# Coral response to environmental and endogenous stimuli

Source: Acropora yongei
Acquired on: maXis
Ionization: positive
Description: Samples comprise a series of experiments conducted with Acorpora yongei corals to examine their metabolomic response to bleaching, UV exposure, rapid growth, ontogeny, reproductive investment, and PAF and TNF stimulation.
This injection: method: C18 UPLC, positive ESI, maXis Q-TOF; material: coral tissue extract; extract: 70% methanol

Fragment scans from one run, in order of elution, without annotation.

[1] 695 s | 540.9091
129.987:150 | 135.001:307 | 143.075:107 | 193.126:150 | 200.795:171 | 200.952:999 | 201.954:142 | 226.949:179 | 235.134:155 | 255.936:123 | 265.963:104 | 268.941:120 | 270.958:102 | 279.154:174 | 293.137:125 | 305.171:123 | 312.301:83 | 339.052:115 | 370.871:134 | 381.186:77 | 401.866:99 | 430.927:163 | 457.906:120 | 471.803:59 | 473.357:91 | 498.292:91 | 508.262:176 | 539.387:104

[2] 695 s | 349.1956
129.987:777 | 164.929:944 | 216.052:388 | 230.053:740 | 240.060:962 | 303.161:907 | 324.147:999 | 331.215:833 | 347.214:611

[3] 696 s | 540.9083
129.988:145 | 130.992:94 | 132.986:113 | 135.001:184 | 151.982:113 | 158.964:233 | 159.968:105 | 197.971:102 | 200.953:999 | 203.074:100 | 216.128:60 | 226.956:145 | 227.963:126 | 242.938:100 | 270.968:88 | 294.949:49 | 301.210:92 | 319.239:40 | 327.146:103 | 331.219:119 | 335.977:79 | 336.934:122 | 393.181:98 | 510.355:90 | 538.366:56

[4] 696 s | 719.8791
129.989:134 | 158.964:242 | 174.937:140 | 175.079:168 | 226.952:999 | 242.924:532 | 243.936:290 | 244.951:157 | 252.885:131 | 271.093:137 | 294.939:162 | 306.904:128 | 309.982:140 | 325.133:162 | 326.898:185 | 333.963:142 | 336.930:165 | 362.931:285 | 401.974:159 | 424.863:171 | 430.923:248 | 472.926:205 | 515.769:176 | 608.873:151 | 616.805:148 | 625.858:131 | 671.516:134 | 717.608:131

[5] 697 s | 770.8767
135.001:50 | 158.962:140 | 163.000:39 | 193.079:40 | 226.953:999 | 227.962:78 | 228.952:52 | 231.141:49 | 242.927:51 | 283.121:49 | 294.938:170 | 301.217:59 | 362.927:526 | 363.963:44 | 367.002:42 | 378.161:41 | 427.929:46 | 428.938:55 | 430.915:310 | 431.915:74 | 432.931:64 | 446.890:40 | 455.218:47 | 469.955:57 | 498.908:40 | 566.894:51 | 596.959:41 | 636.975:49

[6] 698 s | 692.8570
158.962:215 | 159.965:166 | 200.950:205 | 208.893:153 | 216.924:280 | 216.980:127 | 218.923:132 | 226.951:999 | 227.960:137 | 228.952:116 | 230.926:124 | 236.932:116 | 239.965:109 | 282.961:114 | 286.968:124 | 312.938:153 | 336.917:256 | 352.900:176 | 354.887:158 | 362.928:129 | 389.197:116 | 420.888:119 | 474.947:127 | 491.033:135 | 537.139:142 | 540.900:145 | 569.892:111 | 623.490:129

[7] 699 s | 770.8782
158.963:120 | 226.950:999 | 227.957:44 | 239.961:43 | 270.984:42 | 279.190:53 | 294.940:327 | 309.132:51 | 362.164:45 | 362.925:659 | 364.083:54 | 368.891:44 | 369.193:52 | 427.896:41 | 430.915:580 | 431.923:86 | 434.711:46 | 439.872:42 | 472.897:41 | 498.913:119 | 500.912:47 | 503.878:46 | 564.862:42 | 569.450:46 | 570.875:42 | 606.223:43 | 626.848:41 | 699.227:55

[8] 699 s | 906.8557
90.973:91 | 158.963:215 | 160.968:77 | 173.073:88 | 200.956:85 | 226.954:617 | 229.965:70 | 265.962:75 | 282.937:83 | 283.258:70 | 287.089:88 | 294.939:290 | 336.919:80 | 362.929:409 | 404.920:74 | 430.914:999 | 431.918:75 | 433.882:80 | 488.901:75 | 498.901:519 | 499.904:117 | 566.894:298 | 568.899:86 | 634.860:274 | 635.876:85 | 702.862:141 | 770.864:78 | 771.844:80

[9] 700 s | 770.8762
175.034:35 | 226.950:999 | 228.952:43 | 229.084:36 | 239.964:35 | 294.939:174 | 295.949:51 | 362.927:410 | 363.928:74 | 364.931:101 | 385.217:41 | 422.883:39 | 430.918:140 | 431.927:55 | 432.909:48 | 448.916:51 | 451.868:41 | 498.908:158 | 499.893:55 | 500.911:37 | 501.864:41 | 504.883:38 | 543.808:39 | 566.904:36 | 634.830:37 | 634.885:67 | 702.870:53 | 767.710:39

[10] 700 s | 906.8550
158.964:143 | 226.953:607 | 256.959:85 | 267.125:91 | 270.970:88 | 294.942:133 | 352.897:80 | 362.927:546 | 363.932:86 | 372.150:94 | 430.915:999 | 431.917:146 | 432.917:68 | 479.872:71 | 496.932:73 | 498.902:332 | 500.109:85 | 515.894:76 | 520.896:67 | 537.921:67 | 540.930:65 | 566.889:363 | 634.877:144 | 692.856:85 | 702.859:168 | 770.862:67 | 814.651:97 | 887.795:95

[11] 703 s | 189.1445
119.075:81 | 120.076:73 | 134.096:999 | 135.099:237 | 136.099:107 | 148.115:160 | 149.120:272 | 150.132:118 | 159.100:105 | 160.110:99 | 162.129:88 | 173.109:105 | 174.117:275 | 187.126:62

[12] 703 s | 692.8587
90.978:135 | 154.059:118 | 158.962:211 | 216.919:318 | 226.953:999 | 227.943:124 | 227.968:124 | 243.938:122 | 265.961:120 | 268.946:112 | 284.951:139 | 285.936:131 | 294.942:114 | 321.143:110 | 332.203:183 | 346.164:114 | 353.919:116 | 354.891:137 | 381.075:124 | 404.917:266 | 416.887:116 | 424.882:131 | 436.891:141 | 447.878:129 | 472.910:118 | 524.882:120 | 608.771:110 | 691.337:120

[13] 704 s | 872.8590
158.965:293 | 203.028:147 | 210.104:153 | 214.967:225 | 226.948:999 | 227.953:188 | 249.119:198 | 261.112:167 | 262.010:194 | 277.134:167 | 333.939:181 | 335.210:147 | 362.922:341 | 397.059:205 | 430.910:170 | 430.954:191 | 465.889:160 | 498.894:157 | 516.947:194 | 530.860:181 | 583.899:211 | 597.963:181 | 598.839:174 | 600.859:286 | 692.866:184 | 770.282:188 | 771.023:181 | 803.695:164

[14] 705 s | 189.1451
106.069:145 | 117.071:149 | 134.098:999 | 135.110:207 | 149.123:336 | 153.085:55 | 159.087:194 | 160.108:210 | 172.089:55 | 172.121:71 | 173.108:126 | 174.118:191 | 189.144:110

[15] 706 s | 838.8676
158.963:219 | 159.005:82 | 200.950:59 | 207.956:51 | 226.951:548 | 227.952:50 | 261.097:65 | 270.984:54 | 294.946:142 | 295.944:49 | 362.926:824 | 363.929:80 | 364.007:79 | 364.930:49 | 379.908:48 | 404.922:50 | 411.139:59 | 430.915:999 | 431.915:74 | 431.960:66 | 498.905:182 | 499.924:60 | 508.594:53 | 566.891:109 | 567.869:61 | 567.945:59 | 634.880:72 | 760.831:53

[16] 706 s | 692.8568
128.952:161 | 129.984:172 | 191.026:124 | 200.954:229 | 216.923:299 | 226.949:999 | 248.882:121 | 268.966:172 | 270.971:150 | 276.976:166 | 294.939:161 | 298.924:279 | 303.115:138 | 311.292:121 | 320.164:127 | 320.873:124 | 328.879:135 | 335.142:178 | 336.929:449 | 352.893:161 | 416.869:144 | 430.916:220 | 435.874:178 | 440.014:169 | 474.934:127 | 476.909:192 | 689.436:133 | 689.504:138

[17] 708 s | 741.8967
107.967:144 | 134.029:148 | 151.143:132 | 158.961:312 | 174.957:108 | 200.950:999 | 218.921:144 | 226.951:579 | 265.961:227 | 282.009:139 | 294.938:115 | 315.911:123 | 336.930:429 | 336.968:117 | 362.924:193 | 381.303:117 | 400.979:126 | 401.936:126 | 404.920:213 | 430.920:204 | 434.888:119 | 446.876:103 | 472.930:110 | 531.257:137 | 540.890:128 | 570.863:121 | 582.866:117 | 596.892:141

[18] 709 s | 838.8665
140.959:84 | 158.964:87 | 226.950:949 | 227.979:80 | 265.968:98 | 270.881:90 | 294.940:98 | 342.780:74 | 362.923:999 | 363.923:116 | 364.928:72 | 381.288:68 | 403.485:77 | 430.916:940 | 431.015:74 | 431.917:188 | 433.888:81 | 438.176:104 | 453.777:72 | 498.900:262 | 509.251:71 | 566.887:99 | 587.853:75 | 634.868:135 | 692.831:84 | 730.821:83 | 770.874:99 | 836.612:81

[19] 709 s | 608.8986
158.964:222 | 200.950:961 | 226.948:539 | 232.907:118 | 239.110:149 | 253.134:111 | 265.964:118 | 267.974:107 | 268.932:129 | 270.978:335 | 281.170:122 | 336.926:999 | 336.975:129 | 338.925:109 | 355.067:162 | 362.926:209 | 363.929:118 | 368.068:173 | 401.937:138 | 402.954:104 | 404.913:309 | 406.946:138 | 435.348:158 | 437.194:122 | 472.908:360 | 473.906:118 | 515.909:158 | 583.896:151

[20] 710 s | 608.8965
129.987:112 | 135.006:132 | 158.964:130 | 200.952:999 | 202.987:105 | 226.947:382 | 227.958:157 | 235.134:116 | 265.963:125 | 268.933:105 | 270.976:218 | 279.124:116 | 281.055:121 | 310.941:130 | 322.272:137 | 336.927:505 | 339.074:125 | 362.932:150 | 401.926:132 | 404.917:366 | 408.963:112 | 419.714:121 | 430.905:164 | 435.031:121 | 447.916:107 | 472.899:123 | 576.376:152 | 607.390:125

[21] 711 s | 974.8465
158.962:515 | 200.946:200 | 218.922:190 | 226.951:759 | 277.172:184 | 294.935:348 | 344.867:144 | 362.932:297 | 420.873:190 | 430.916:979 | 498.901:999 | 558.814:154 | 565.023:160 | 566.894:925 | 567.908:261 | 615.436:144 | 634.872:394 | 650.878:170 | 699.475:150 | 702.868:368 | 703.889:190 | 770.816:147 | 770.870:147 | 801.618:154 | 806.257:187 | 839.838:160 | 885.481:164 | 940.692:154

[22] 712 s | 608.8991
129.987:77 | 135.027:82 | 158.964:82 | 174.939:150 | 200.953:999 | 201.960:96 | 216.924:80 | 226.955:586 | 236.139:90 | 242.933:79 | 243.945:176 | 247.048:82 | 268.963:170 | 269.943:87 | 270.983:88 | 287.093:82 | 310.888:93 | 317.077:80 | 336.930:270 | 337.921:80 | 363.947:84 | 377.252:88 | 379.263:96 | 401.938:79 | 471.345:77 | 490.857:101 | 522.157:90 | 572.817:80

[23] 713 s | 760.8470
129.989:124 | 158.967:230 | 199.094:124 | 216.922:157 | 218.923:221 | 226.951:999 | 243.949:162 | 284.901:154 | 294.936:254 | 336.925:143 | 352.891:367 | 353.905:124 | 354.898:159 | 362.925:545 | 364.340:146 | 404.923:138 | 406.952:146 | 407.253:122 | 421.895:132 | 426.874:151 | 441.107:138 | 458.918:167 | 472.896:140 | 502.881:138 | 557.327:130 | 558.874:132 | 566.888:162 | 757.752:167

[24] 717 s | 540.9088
129.987:97 | 132.984:119 | 133.985:117 | 135.003:101 | 158.963:71 | 191.103:89 | 197.084:77 | 197.965:73 | 200.952:999 | 201.952:65 | 216.918:69 | 226.947:93 | 243.945:44 | 268.930:83 | 270.994:127 | 282.277:47 | 320.117:75 | 338.165:79 | 351.133:115 | 466.303:42 | 475.211:89 | 479.537:103 | 482.326:99 | 521.538:71 | 526.385:49 | 538.614:119 | 539.304:77

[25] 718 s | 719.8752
108.952:118 | 124.048:130 | 158.960:223 | 159.962:118 | 200.950:127 | 216.918:118 | 226.951:999 | 243.939:323 | 243.974:152 | 245.075:112 | 246.904:112 | 294.939:230 | 310.929:134 | 311.000:175 | 311.931:116 | 336.928:118 | 362.919:264 | 379.918:319 | 380.952:137 | 383.216:123 | 404.935:130 | 448.950:127 | 460.895:125 | 469.941:121 | 488.469:114 | 566.883:114 | 574.499:125 | 607.401:168

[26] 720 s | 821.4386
157.100:157 | 158.105:155 | 158.190:100 | 158.965:100 | 161.125:152 | 200.956:102 | 226.951:810 | 227.963:102 | 311.914:111 | 336.916:104 | 344.867:113 | 352.895:157 | 361.260:122 | 404.917:115 | 411.063:109 | 435.920:102 | 561.316:104 | 566.927:150 | 648.570:98 | 666.844:109 | 676.886:128 | 683.274:109 | 685.437:999 | 686.446:766 | 686.634:135 | 687.446:155 | 688.454:133 | 726.453:98

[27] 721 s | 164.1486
106.065:60 | 107.069:46 | 120.082:231 | 121.090:313 | 122.087:104 | 123.099:72 | 130.073:55 | 131.927:45 | 133.091:62 | 134.096:624 | 134.130:24 | 135.104:999 | 136.107:147 | 137.112:73 | 137.179:31 | 138.106:61 | 146.095:77 | 147.088:46 | 148.113:124 | 149.117:341 | 150.077:29 | 150.128:41

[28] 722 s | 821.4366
155.129:119 | 157.092:134 | 158.100:149 | 158.958:106 | 161.115:119 | 200.950:97 | 218.922:117 | 226.952:121 | 227.992:104 | 335.280:93 | 336.924:130 | 337.068:155 | 354.280:104 | 362.922:140 | 363.920:95 | 378.920:97 | 393.219:99 | 420.938:117 | 430.906:130 | 439.141:121 | 475.098:127 | 481.256:106 | 502.887:181 | 685.436:999 | 686.446:703 | 687.433:164 | 770.845:104 | 802.846:106

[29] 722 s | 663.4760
214.015:161 | 226.955:390 | 258.911:131 | 265.964:342 | 267.165:175 | 294.940:145 | 305.174:134 | 312.286:150 | 336.948:128 | 342.903:131 | 352.910:173 | 354.910:136 | 356.359:181 | 462.957:181 | 495.263:334 | 496.266:509 | 540.890:134 | 541.908:189 | 551.333:999 | 551.878:147 | 552.337:420 | 553.324:220 | 570.875:128 | 607.390:935 | 607.444:159 | 608.395:345 | 610.380:145 | 628.818:145

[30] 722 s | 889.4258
90.977:136 | 158.963:240 | 159.970:118 | 164.135:98 | 223.129:122 | 225.200:98 | 226.216:202 | 226.954:999 | 240.964:134 | 259.915:120 | 270.981:96 | 294.934:105 | 325.158:107 | 406.943:127 | 448.955:127 | 483.122:109 | 520.352:100 | 523.253:111 | 531.888:100 | 546.854:113 | 566.878:111 | 608.268:127 | 685.429:309 | 686.448:118 | 694.519:116 | 702.899:105 | 770.849:107 | 877.491:120

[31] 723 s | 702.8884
158.963:126 | 174.934:26 | 197.979:21 | 226.951:999 | 227.952:24 | 229.061:21 | 268.014:23 | 291.334:21 | 294.939:191 | 354.888:21 | 362.927:258 | 363.943:28 | 430.917:60 | 431.931:25 | 434.280:26 | 499.893:25 | 501.246:22 | 521.266:21 | 564.781:23 | 566.812:20 | 572.841:20 | 608.406:23 | 613.546:24 | 633.403:26 | 655.766:21 | 663.356:31 | 663.458:24 | 700.527:25

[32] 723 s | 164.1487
91.068:112 | 93.065:47 | 107.074:39 | 115.051:38 | 118.064:28 | 119.069:85 | 120.081:286 | 121.088:160 | 122.089:129 | 131.074:52 | 133.085:83 | 134.096:661 | 134.874:40 | 134.960:20 | 135.103:999 | 136.102:169 | 146.094:73 | 148.114:445 | 149.120:348 | 150.094:87 | 150.111:72 | 150.167:39 | 151.122:63

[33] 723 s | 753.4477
156.989:171 | 158.966:153 | 200.949:158 | 216.927:137 | 226.951:430 | 227.956:132 | 286.911:142 | 294.935:129 | 311.158:176 | 336.926:140 | 362.927:264 | 404.920:166 | 430.917:210 | 608.864:176 | 671.180:129 | 676.884:127 | 685.437:999 | 685.525:145 | 686.449:652 | 687.429:181 | 709.379:310 | 709.442:129 | 710.392:166 | 711.375:199 | 713.384:158 | 751.484:173 | 751.555:259 | 753.444:129

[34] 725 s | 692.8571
158.962:301 | 200.950:169 | 216.923:709 | 219.094:125 | 223.097:148 | 226.951:999 | 227.955:128 | 233.006:123 | 249.140:130 | 279.117:128 | 284.904:157 | 285.931:121 | 294.936:116 | 340.138:139 | 340.910:155 | 349.201:125 | 352.898:162 | 353.043:139 | 354.897:235 | 357.157:139 | 372.882:123 | 404.904:121 | 411.935:125 | 412.873:187 | 430.917:123 | 438.205:130 | 489.897:146 | 616.820:130

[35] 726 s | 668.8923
158.967:96 | 226.951:999 | 237.105:92 | 265.955:88 | 294.938:100 | 328.897:141 | 336.926:88 | 362.924:417 | 394.891:124 | 395.891:100 | 396.884:92 | 430.914:314 | 431.137:103 | 431.926:81 | 434.901:133 | 437.183:81 | 464.911:83 | 465.209:83 | 466.908:100 | 493.889:90 | 498.904:135 | 531.864:81 | 532.874:83 | 535.174:101 | 566.886:167 | 567.721:85 | 568.874:94 | 634.869:188

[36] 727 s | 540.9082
129.989:291 | 130.982:123 | 132.983:146 | 135.001:346 | 158.965:115 | 197.975:387 | 200.953:999 | 201.954:158 | 226.951:238 | 245.081:141 | 246.900:153 | 252.116:98 | 265.956:130 | 266.959:113 | 270.974:151 | 281.294:110 | 282.281:173 | 299.918:105 | 311.923:138 | 336.924:103 | 366.924:163 | 379.907:110 | 404.890:95 | 419.191:105 | 504.431:103 | 534.865:181 | 538.576:83 | 539.306:103

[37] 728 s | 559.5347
158.964:999 | 190.929:167 | 199.092:229 | 200.946:190 | 216.923:416 | 217.930:163 | 218.915:315 | 226.952:350 | 227.956:225 | 231.924:233 | 259.020:155 | 265.961:276 | 285.072:194 | 288.946:152 | 289.146:202 | 308.901:93 | 349.132:198 | 357.151:105 | 362.921:171 | 373.314:183 | 395.174:128 | 516.332:159 | 541.717:140 | 557.327:171 | 557.392:82 | 557.455:183

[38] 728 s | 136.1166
51.982:20 | 91.055:30 | 92.048:25 | 93.056:30 | 93.069:63 | 94.061:28 | 103.054:70 | 104.050:23 | 105.058:23 | 105.071:45 | 105.875:22 | 106.063:248 | 107.073:55 | 108.061:32 | 108.080:49 | 117.068:25 | 118.064:51 | 119.065:27 | 120.081:480 | 121.088:999 | 122.090:126 | 122.974:24 | 123.092:30 | 132.085:35 | 134.096:171

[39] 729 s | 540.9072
129.985:117 | 130.994:158 | 135.002:432 | 158.969:175 | 159.968:131 | 197.988:129 | 200.951:999 | 203.918:143 | 226.962:88 | 227.951:105 | 237.115:114 | 242.933:88 | 269.078:91 | 270.038:158 | 270.983:158 | 273.164:117 | 282.278:105 | 283.286:152 | 283.969:79 | 285.127:131 | 302.212:117 | 310.050:55 | 379.913:140 | 385.144:190 | 450.817:96 | 462.932:55 | 516.358:73 | 537.351:146

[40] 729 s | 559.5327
90.979:182 | 150.934:211 | 158.961:342 | 162.941:171 | 197.078:211 | 200.954:163 | 211.099:178 | 216.924:349 | 216.954:167 | 217.045:229 | 217.080:189 | 218.919:211 | 219.770:127 | 226.951:999 | 230.929:160 | 247.120:178 | 296.990:207 | 298.903:189 | 333.196:225 | 338.960:171 | 370.890:204 | 373.954:178 | 399.377:171 | 421.347:185 | 430.911:171 | 499.444:167 | 515.344:145 | 557.437:127

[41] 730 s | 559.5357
90.975:478 | 135.001:556 | 156.948:521 | 200.956:478 | 201.102:313 | 216.922:634 | 218.098:530 | 218.921:373 | 219.918:408 | 226.948:999 | 230.933:521 | 268.969:382 | 277.211:391 | 287.079:400 | 294.955:382 | 298.931:373 | 300.018:478 | 330.885:391 | 357.177:686 | 358.141:443 | 366.902:356 | 370.888:478 | 371.161:408 | 434.893:382 | 446.907:400 | 498.291:417 | 556.425:495 | 557.346:313

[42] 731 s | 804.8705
158.961:201 | 200.952:446 | 216.923:237 | 226.952:999 | 227.959:205 | 242.926:192 | 257.941:295 | 276.925:188 | 294.948:180 | 306.115:209 | 362.929:323 | 363.353:242 | 430.911:491 | 472.904:197 | 488.912:213 | 498.902:287 | 530.863:188 | 532.855:225 | 540.889:266 | 566.891:282 | 590.966:217 | 634.883:270 | 639.133:209 | 684.806:242 | 741.400:213 | 770.853:332 | 771.835:299 | 778.101:213

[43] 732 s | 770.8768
158.967:91 | 168.113:50 | 226.952:999 | 294.939:242 | 362.928:517 | 363.934:106 | 381.297:52 | 383.305:48 | 394.894:52 | 413.268:49 | 423.276:44 | 429.332:43 | 430.915:331 | 431.928:47 | 432.922:76 | 436.858:54 | 480.840:51 | 498.898:67 | 506.906:48 | 537.293:50 | 543.437:42 | 566.889:70 | 573.521:41 | 610.920:43 | 634.873:52 | 693.899:48 | 737.958:43 | 746.742:43

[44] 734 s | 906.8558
158.960:67 | 226.950:392 | 242.922:162 | 270.976:80 | 294.939:118 | 329.256:85 | 362.923:448 | 363.924:146 | 422.881:69 | 424.195:72 | 430.910:999 | 430.964:91 | 432.909:104 | 436.261:79 | 473.153:76 | 498.899:642 | 499.891:66 | 499.924:94 | 500.902:70 | 511.903:80 | 566.187:69 | 566.883:259 | 567.896:165 | 634.878:98 | 703.850:92 | 770.887:85 | 819.083:69 | 838.814:117

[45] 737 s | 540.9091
129.988:99 | 132.985:101 | 135.003:188 | 139.071:106 | 158.964:106 | 172.991:92 | 200.952:999 | 201.952:142 | 202.957:133 | 222.983:106 | 226.954:285 | 227.950:118 | 265.962:111 | 268.865:130 | 270.979:128 | 273.038:140 | 282.287:94 | 318.169:133 | 336.936:104 | 339.161:164 | 362.929:101 | 365.268:106 | 366.018:123 | 369.200:97 | 482.225:133 | 497.278:106 | 516.350:123 | 539.274:176

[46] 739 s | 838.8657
90.976:108 | 158.965:212 | 216.922:77 | 226.952:834 | 227.957:78 | 228.959:73 | 242.920:102 | 294.939:312 | 362.928:842 | 364.938:85 | 375.947:92 | 378.894:90 | 382.232:75 | 382.302:95 | 430.916:999 | 431.916:158 | 432.917:150 | 434.895:105 | 481.882:87 | 498.907:654 | 500.909:127 | 505.181:80 | 566.891:210 | 567.913:72 | 568.914:90 | 634.885:188 | 718.771:78 | 770.860:93

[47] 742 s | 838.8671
90.981:65 | 158.964:139 | 226.954:420 | 270.983:44 | 294.937:123 | 295.945:49 | 312.004:45 | 349.162:49 | 362.928:502 | 363.929:139 | 382.289:46 | 425.120:47 | 430.917:999 | 431.917:92 | 432.930:71 | 498.910:195 | 500.914:42 | 511.852:47 | 566.885:80 | 567.902:66 | 570.848:51 | 638.857:48 | 665.443:52 | 699.868:51 | 702.857:43 | 704.900:43 | 709.823:47 | 770.854:57

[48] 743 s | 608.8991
129.994:131 | 200.955:999 | 226.955:215 | 249.169:173 | 265.102:159 | 265.962:374 | 268.941:332 | 270.978:310 | 305.172:142 | 327.173:167 | 336.929:759 | 337.042:187 | 340.037:134 | 355.104:181 | 357.143:142 | 377.212:142 | 378.891:151 | 401.951:176 | 404.919:790 | 406.964:140 | 430.901:134 | 446.900:145 | 447.909:251 | 472.896:134 | 566.911:145 | 577.379:140 | 606.394:179 | 606.962:156

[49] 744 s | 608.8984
107.968:132 | 200.953:870 | 226.952:243 | 265.965:210 | 266.974:144 | 268.937:138 | 268.965:198 | 270.981:264 | 279.191:159 | 294.947:144 | 305.095:132 | 314.000:138 | 336.929:999 | 336.986:150 | 362.917:132 | 362.943:366 | 404.919:609 | 405.932:168 | 430.231:165 | 443.911:186 | 443.941:147 | 472.912:201 | 488.877:153 | 511.923:150 | 542.922:132 | 586.977:129 | 597.501:177 | 606.305:156

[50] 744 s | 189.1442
91.051:56 | 105.066:62 | 115.054:84 | 134.097:999 | 135.102:177 | 144.831:32 | 148.113:84 | 149.122:413 | 149.956:33 | 150.123:83 | 150.151:59 | 158.086:90 | 159.086:68 | 171.082:62 | 172.112:87 | 173.121:87 | 174.123:110 | 175.133:51 | 189.145:75

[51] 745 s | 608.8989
158.967:470 | 183.171:142 | 200.951:999 | 200.973:182 | 201.962:148 | 216.913:159 | 226.953:418 | 242.927:165 | 249.177:137 | 253.113:151 | 265.963:140 | 268.943:145 | 270.976:430 | 276.930:128 | 294.949:128 | 336.928:660 | 362.929:225 | 388.903:174 | 399.214:182 | 401.930:222 | 404.915:322 | 406.929:142 | 430.936:142 | 431.911:159 | 448.892:194 | 469.925:199 | 472.885:159 | 473.192:191
